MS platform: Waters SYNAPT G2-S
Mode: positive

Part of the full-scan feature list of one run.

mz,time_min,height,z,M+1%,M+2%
267.8739,19.78,3.0e2,-,-,-
289.8585,19.78,2.6e2,-,-,-
501.7637,19.78,2.5e2,-,-,-
408.8227,19.78,2.4e2,-,-,-
546.7344,19.78,2.2e2,-,-,-
418.7731,19.78,2.2e2,-,-,-
447.7754,19.78,1.8e2,-,-,-
308.8668,19.83,6.2e2,-,-,-
363.8180,19.83,4.6e2,-,-,-
401.8098,19.83,4.2e2,-,-,-
370.0513,19.83,3.7e2,-,-,-
554.2585,19.83,3.7e2,2,47,-
341.8377,19.83,2.7e2,-,-,-
316.8691,19.83,2.3e2,-,-,-
355.8069,19.83,2.0e2,-,-,-
365.8181,19.83,1.9e2,-,-,-
330.8525,19.83,1.9e2,-,-,-
395.7930,19.83,1.6e2,-,-,-
290.8563,19.91,4.6e2,-,-,-
389.8176,19.91,3.1e2,-,-,-
592.2091,19.91,2.3e2,-,-,-
394.7854,19.91,2.2e2,-,-,-
323.8314,19.91,1.7e2,-,-,-
414.8355,19.91,1.5e2,-,-,-
440.7596,19.91,1.2e2,-,-,-
385.8481,19.97,4.8e2,-,-,-
430.9120,19.97,3.5e2,-,-,-
479.7471,19.97,2.2e2,-,-,-
317.8210,19.97,1.8e2,-,-,-
370.8769,19.97,1.7e2,-,-,-
462.2715,20.03,5.7e2,-,-,-
407.8180,20.03,5.0e2,-,-,-
474.7703,20.03,3.5e2,-,-,-
281.0975,20.03,2.5e2,-,-,-
262.8550,20.03,2.4e2,-,-,-
421.7805,20.03,2.2e2,-,-,-
302.8533,20.03,1.9e2,-,-,-
286.8839,20.03,1.8e2,-,-,-
559.7552,20.03,1.6e2,-,-,-
317.8492,20.11,8.6e2,-,-,-
240.8851,20.11,6.0e2,-,-,-
554.2435,20.11,5.0e2,-,-,-
309.9349,20.11,4.0e2,-,-,-
375.8461,20.11,3.0e2,-,-,-
492.7713,20.11,2.9e2,-,-,-
392.8235,20.11,2.8e2,-,-,-
401.7755,20.11,2.6e2,-,-,-
464.0813,20.11,2.3e2,-,-,-
464.7780,20.11,2.1e2,-,-,-
507.7456,20.11,1.8e2,-,-,-
367.8006,20.11,1.7e2,-,-,-
330.8732,20.11,1.7e2,-,-,-
218.9245,20.11,1.6e2,-,-,-
347.8512,20.16,5.5e2,-,-,-
396.7937,20.16,3.8e2,-,-,-
325.8316,20.16,2.7e2,-,-,-
644.7207,20.16,1.7e2,-,-,-
218.8658,20.16,1.7e2,-,-,-
411.7940,20.24,3.5e2,-,-,-
391.8067,20.24,3.3e2,-,-,-
379.7906,20.24,2.9e2,-,-,-
469.7971,20.24,2.4e2,-,-,-
628.2469,20.24,2.0e2,-,-,-
424.7841,20.24,1.8e2,-,-,-
339.8294,20.30,5.9e2,-,-,-
429.2367,20.30,5.1e2,-,-,-
270.9052,20.30,4.5e2,-,-,-
309.8581,20.30,3.5e2,-,-,-
308.8608,20.30,3.4e2,-,-,-
325.8400,20.30,3.0e2,-,-,-
394.7924,20.30,2.9e2,-,-,-
389.7815,20.30,2.6e2,-,-,-
461.7672,20.30,2.5e2,-,-,-
167.9165,20.30,1.4e2,-,-,-
334.8228,20.38,4.0e2,-,-,-
355.7999,20.38,1.8e2,-,-,-
434.7828,20.38,1.7e2,-,-,-
375.8233,20.38,1.5e2,-,-,-
337.8612,20.43,4.4e2,-,-,-
251.9034,20.43,3.2e2,-,-,-
370.8373,20.43,3.1e2,-,-,-
481.2786,20.43,2.9e2,-,-,-
368.8386,20.43,2.7e2,-,-,-
445.8027,20.43,2.5e2,-,-,-
424.8944,20.43,2.4e2,-,-,-
350.8218,20.43,2.4e2,-,-,-
270.9763,20.43,2.3e2,-,-,-
425.7928,20.43,2.1e2,-,-,-
262.9231,20.43,2.0e2,-,-,-
454.8339,20.43,1.7e2,-,-,-
499.7939,20.43,1.5e2,-,-,-
290.8590,20.49,6.2e2,-,-,-
399.8041,20.49,5.4e2,-,-,-
330.8461,20.49,5.3e2,-,-,-
269.8740,20.49,2.9e2,-,-,-
252.9062,20.49,2.7e2,-,-,-
387.8342,20.49,2.7e2,-,-,-
258.8851,20.49,2.6e2,-,-,-
330.8517,20.49,2.4e2,-,-,-
264.8630,20.49,2.3e2,-,-,-
554.7450,20.49,2.2e2,-,-,-
385.8070,20.49,2.1e2,-,-,-
251.8696,20.49,1.9e2,-,-,-
409.8128,20.49,1.7e2,-,-,-
262.8644,20.57,5.0e2,-,-,-
464.7772,20.57,3.2e2,-,-,-
331.8382,20.57,3.0e2,-,-,-
355.0721,20.57,2.8e2,-,-,-
397.7973,20.57,2.8e2,-,-,-
345.8481,20.57,2.5e2,-,-,-
291.8610,20.57,2.1e2,-,-,-
408.7847,20.57,2.1e2,-,-,-
387.8076,20.57,1.8e2,-,-,-
362.8823,20.57,1.6e2,-,-,-
503.7659,20.57,1.4e2,-,-,-
499.7580,20.57,1.2e2,-,-,-
295.8722,20.63,4.9e2,-,-,-
468.7529,20.63,2.9e2,-,-,-
417.7784,20.63,2.6e2,-,-,-
346.8529,20.63,2.2e2,-,-,-
361.8169,20.63,2.2e2,-,-,-
297.8701,20.63,1.8e2,-,-,-
529.7565,20.63,1.1e2,-,-,-
360.8845,20.70,7.2e2,-,-,-
362.9262,20.70,5.7e2,-,-,-
469.7906,20.70,4.1e2,-,-,-
376.8501,20.70,2.6e2,-,-,-
474.7654,20.70,2.2e2,-,-,-
347.8454,20.70,2.1e2,-,-,-
463.8205,20.70,1.5e2,-,-,-
267.8724,20.75,5.2e2,-,-,-
324.8313,20.75,4.1e2,-,-,-
305.8651,20.75,3.0e2,-,-,-
276.9176,20.75,3.0e2,-,-,-
412.7663,20.75,2.7e2,-,-,-
282.9024,20.75,2.7e2,-,-,-
314.8723,20.75,2.7e2,-,-,-
336.8609,20.75,2.6e2,-,-,-
352.8305,20.75,2.6e2,-,-,-
546.7329,20.75,1.7e2,-,-,-
367.8281,20.81,4.2e2,-,-,-
418.7737,20.81,3.3e2,-,-,-
251.8996,20.81,3.0e2,-,-,-
332.9483,20.81,2.9e2,-,-,-
257.1493,20.81,2.7e2,-,-,-
291.8566,20.81,2.3e2,-,-,-
213.8876,20.81,1.9e2,-,-,-
340.8072,20.81,1.8e2,-,-,-
393.8231,20.81,1.7e2,-,-,-
407.8214,20.89,6.9e2,-,-,-
285.8774,20.89,5.7e2,-,-,-
345.8544,20.89,4.7e2,-,-,-
363.8659,20.89,3.4e2,-,-,-
323.8298,20.89,2.9e2,-,-,-
242.9242,20.89,2.4e2,-,-,-
246.8885,20.89,2.1e2,-,-,-
312.8472,20.89,1.6e2,-,-,-
369.8325,20.95,8.1e2,-,-,-
267.8766,20.95,5.5e2,-,-,-
275.8868,20.95,4.7e2,-,-,-
234.9018,20.95,3.7e2,-,-,-
340.8396,20.95,3.6e2,-,-,-
248.8838,20.95,2.8e2,-,-,-
407.8297,20.95,2.3e2,-,-,-
497.1175,20.95,2.3e2,-,-,-
567.7436,20.95,2.0e2,-,-,-
422.8571,20.95,1.7e2,-,-,-
256.9278,20.95,1.7e2,-,-,-
353.8301,20.95,1.4e2,-,-,-
324.8351,21.02,4.5e2,-,-,-
347.8540,21.02,4.2e2,-,-,-
281.0999,21.02,2.5e2,-,-,-
310.8751,21.02,2.4e2,-,-,-
496.7692,21.02,2.2e2,-,-,-
414.8015,21.02,2.2e2,-,-,-
375.8544,21.02,2.1e2,-,-,-
496.3403,21.02,2.0e2,-,-,-
456.7647,21.02,1.7e2,-,-,-
377.8551,21.02,1.6e2,-,-,-
480.2771,21.08,5.7e2,1,32,-
554.2511,21.08,3.8e2,-,-,-
319.8474,21.08,2.6e2,-,-,-
347.8141,21.08,2.4e2,-,-,-
477.7728,21.08,2.4e2,-,-,-
266.9155,21.08,2.0e2,-,-,-
424.7960,21.08,2.0e2,-,-,-
413.8002,21.08,1.8e2,-,-,-
367.8341,21.16,8.2e2,1,30,50
379.8259,21.16,5.0e2,-,-,-
447.8088,21.16,4.0e2,-,-,-
251.9062,21.16,3.1e2,-,-,-
355.0709,21.16,2.8e2,-,-,-
479.7457,21.16,2.3e2,-,-,-
539.2858,21.16,2.0e2,-,-,-
309.8522,21.16,1.8e2,-,-,-
438.8268,21.16,1.4e2,-,-,-
332.8382,21.16,1.4e2,-,-,-
560.2518,21.22,2.8e2,-,-,-
373.8106,21.22,2.3e2,-,-,-
457.7701,21.22,2.2e2,-,-,-
381.0778,21.22,2.0e2,-,-,-
393.8175,21.22,2.0e2,-,-,-
313.8810,21.27,6.9e2,-,-,-
367.8281,21.27,6.5e2,-,-,-
399.7999,21.27,6.0e2,-,-,-
363.8601,21.27,5.2e2,-,-,-
464.0778,21.27,2.8e2,-,-,-
325.8627,21.27,2.7e2,-,-,-
157.8979,21.27,2.6e2,-,-,-
437.8180,21.27,2.6e2,-,-,-
450.0169,21.27,2.5e2,-,-,-
449.7734,21.27,2.3e2,-,-,-
390.8173,21.27,1.9e2,-,-,-
527.1553,21.27,1.9e2,-,-,-
271.9073,21.27,1.8e2,-,-,-
149.0238,21.27,1.5e2,-,-,-
339.8300,21.35,5.3e2,-,-,-
286.9202,21.35,4.5e2,-,-,-
368.8298,21.35,3.5e2,-,-,-
441.2950,21.35,2.8e2,-,-,-
314.8403,21.35,2.4e2,-,-,-
302.8184,21.35,1.7e2,-,-,-
270.9092,21.41,4.8e2,-,-,-
234.8992,21.41,4.8e2,-,-,-
297.8370,21.41,4.1e2,-,-,-
234.8635,21.41,3.9e2,-,-,-
140.9595,21.41,3.6e2,-,-,-
354.8670,21.41,3.5e2,-,-,-
258.8833,21.41,3.1e2,-,-,-
484.7619,21.41,3.0e2,-,-,-
286.8807,21.41,2.8e2,-,-,-
289.9262,21.41,1.7e2,-,-,-
194.9356,21.41,1.6e2,-,-,-
396.7910,21.49,4.5e2,-,-,-
281.8601,21.49,2.2e2,-,-,-
241.8830,21.54,4.5e2,-,-,-
290.8661,21.54,4.2e2,-,-,-
252.9016,21.54,2.9e2,-,-,-
340.8365,21.54,2.7e2,-,-,-
394.7939,21.54,2.0e2,-,-,-
341.8361,21.62,4.2e2,-,-,-
552.7506,21.62,3.4e2,-,-,-
407.7876,21.62,3.3e2,-,-,-
385.8053,21.62,3.1e2,-,-,-
302.8859,21.62,2.9e2,-,-,-
477.7823,21.62,2.6e2,-,-,-
356.8053,21.62,2.2e2,-,-,-
314.8446,21.62,2.1e2,-,-,-
602.7296,21.62,1.9e2,-,-,-
335.8584,21.68,7.5e2,-,-,-
255.8774,21.68,4.8e2,-,-,-
429.2393,21.68,4.6e2,-,-,-
239.8761,21.68,4.5e2,-,-,-
313.8853,21.68,4.5e2,-,-,-
173.8703,21.68,2.5e2,-,-,-
280.9079,21.68,2.0e2,-,-,-
219.0577,21.68,1.9e2,-,-,-
493.7803,21.68,1.6e2,-,-,-
202.8945,21.68,1.6e2,-,-,-
269.9109,21.74,7.0e2,-,-,-
399.8056,21.74,4.4e2,-,-,-
218.8675,21.74,3.7e2,-,-,-
273.8915,21.74,3.6e2,-,-,-
375.8487,21.74,3.5e2,-,-,-
257.1432,21.74,2.9e2,-,-,-
263.8683,21.74,2.7e2,-,-,-
172.8623,21.74,2.4e2,-,-,-
193.9178,21.74,2.2e2,-,-,-
185.8857,21.74,1.7e2,-,-,-
399.8312,21.74,1.6e2,-,-,-
308.8663,21.82,4.6e2,-,-,-
376.8587,21.82,2.6e2,-,-,-
248.8806,21.82,2.2e2,-,-,-
363.8138,21.82,2.0e2,-,-,-
352.8256,21.82,1.6e2,-,-,-
294.9377,21.82,1.6e2,-,-,-
138.9649,21.87,3.3e2,-,-,-
323.8323,21.87,3.0e2,-,-,-
375.8152,21.87,2.8e2,-,-,-
316.8736,21.87,2.7e2,-,-,-
469.7961,21.87,2.6e2,-,-,-
382.8309,21.87,2.2e2,-,-,-
330.8404,21.87,2.1e2,-,-,-
242.8793,21.87,2.0e2,-,-,-
696.2317,21.87,1.9e2,-,-,-
456.7700,21.87,1.8e2,-,-,-
412.7616,21.87,1.4e2,-,-,-
491.7450,21.87,1.3e2,-,-,-
347.8468,21.95,3.9e2,-,-,-
270.9047,21.95,3.6e2,-,-,-
462.7752,21.95,3.5e2,-,-,-
387.8356,21.95,3.1e2,-,-,-
664.1679,21.95,2.9e2,-,-,-
355.8041,21.95,2.5e2,-,-,-
400.8006,21.95,2.2e2,-,-,-
292.8552,21.95,2.1e2,-,-,-
308.8583,21.95,2.0e2,-,-,-
428.8736,21.95,1.7e2,-,-,-
362.8776,21.95,1.6e2,-,-,-
417.8100,21.95,1.5e2,-,-,-
269.9153,22.01,3.8e2,-,-,-
319.8545,22.01,3.2e2,-,-,-
381.8222,22.01,3.0e2,-,-,-
467.7934,22.01,2.8e2,-,-,-
206.9016,22.01,2.4e2,-,-,-
170.9279,22.01,2.3e2,-,-,-
332.9493,22.01,2.3e2,-,-,-
333.8635,22.01,1.7e2,-,-,-
309.8587,22.09,5.3e2,-,-,-
319.8202,22.09,2.7e2,-,-,-
354.8733,22.09,2.6e2,-,-,-
380.8262,22.09,2.3e2,-,-,-
408.8236,22.09,2.3e2,-,-,-
302.8919,22.09,2.0e2,-,-,-
290.8584,22.14,7.2e2,-,-,-
462.2717,22.14,4.5e2,-,-,-
397.8275,22.14,2.4e2,-,-,-
317.8201,22.14,2.4e2,-,-,-
468.7523,22.14,1.7e2,-,-,-
520.2672,22.14,1.5e2,-,-,-
386.8046,22.14,1.4e2,-,-,-
435.7888,22.14,1.2e2,-,-,-
282.9075,22.20,5.8e2,-,-,-
245.8954,22.20,5.1e2,-,-,-
439.7917,22.20,4.9e2,-,-,-
234.8635,22.20,4.5e2,-,-,-
295.8680,22.20,4.0e2,-,-,-
419.7767,22.20,3.1e2,-,-,-
251.9066,22.20,3.1e2,-,-,-
242.9255,22.20,2.8e2,-,-,-
252.8963,22.20,2.6e2,-,-,-
268.8758,22.20,2.4e2,-,-,-
408.7875,22.20,2.1e2,-,-,-
278.8935,22.20,1.9e2,-,-,-
186.9003,22.20,1.9e2,-,-,-
419.8115,22.20,1.4e2,-,-,-
340.8093,22.20,1.4e2,-,-,-
405.8498,22.20,1.3e2,-,-,-
328.8793,22.28,5.4e2,-,-,-
314.8765,22.28,4.4e2,-,-,-
341.8405,22.28,3.5e2,-,-,-
286.9167,22.28,3.0e2,-,-,-
459.8020,22.28,2.7e2,-,-,-
329.8511,22.28,2.6e2,-,-,-
434.7765,22.28,2.5e2,-,-,-
441.7951,22.28,2.1e2,-,-,-
255.8771,22.34,4.8e2,-,-,-
223.9078,22.34,4.4e2,-,-,-
246.8882,22.34,3.9e2,-,-,-
162.9377,22.34,3.7e2,-,-,-
429.7678,22.34,2.9e2,-,-,-
207.9035,22.34,2.9e2,-,-,-
192.9289,22.34,2.9e2,-,-,-
241.8775,22.34,2.8e2,-,-,-
356.8009,22.34,2.2e2,-,-,-
376.8489,22.34,2.2e2,-,-,-
379.7889,22.34,1.9e2,-,-,-
224.1284,22.34,1.6e2,-,-,-
315.8499,22.34,1.4e2,-,-,-
339.8343,22.42,7.2e2,-,-,-
350.8942,22.42,5.1e2,-,-,-
375.8527,22.42,3.3e2,-,-,-
461.7766,22.42,3.0e2,-,-,-
331.8436,22.42,2.9e2,-,-,-
368.8344,22.42,2.8e2,-,-,-
280.8348,22.42,2.2e2,-,-,-
401.7770,22.42,1.5e2,-,-,-
235.8752,22.47,3.4e2,-,-,-
234.8690,22.47,3.2e2,-,-,-
194.9342,22.47,2.6e2,-,-,-
213.8873,22.47,2.0e2,-,-,-
364.8619,22.47,1.9e2,-,-,-
261.8571,22.47,1.7e2,-,-,-
231.8910,22.47,1.3e2,-,-,-
477.7783,22.55,2.6e2,-,-,-
341.8312,22.55,2.5e2,-,-,-
457.7706,22.55,2.4e2,-,-,-
546.7361,22.55,2.1e2,-,-,-
464.7459,22.55,1.7e2,-,-,-
367.8383,22.61,5.8e2,-,-,-
229.1415,22.61,3.6e2,-,-,-
188.9393,22.61,3.1e2,-,-,-
395.7931,22.61,2.4e2,-,-,-
461.7681,22.61,2.2e2,-,-,-
270.9770,22.61,1.9e2,-,-,-
351.8364,22.61,1.7e2,-,-,-
173.8710,22.61,1.7e2,-,-,-
152.9221,22.61,1.6e2,-,-,-
194.1188,22.67,8.3e2,-,-,-
386.8426,22.67,4.3e2,-,-,-
281.0987,22.67,4.1e2,-,-,-
270.9126,22.67,3.9e2,-,-,-
334.8228,22.67,3.8e2,-,-,-
130.9674,22.67,3.5e2,-,-,-
262.9211,22.67,2.7e2,-,-,-
392.8081,22.67,2.5e2,-,-,-
350.8238,22.67,2.5e2,-,-,-
470.7994,22.67,2.1e2,-,-,-
363.8225,22.67,2.0e2,-,-,-
294.8273,22.67,1.6e2,-,-,-
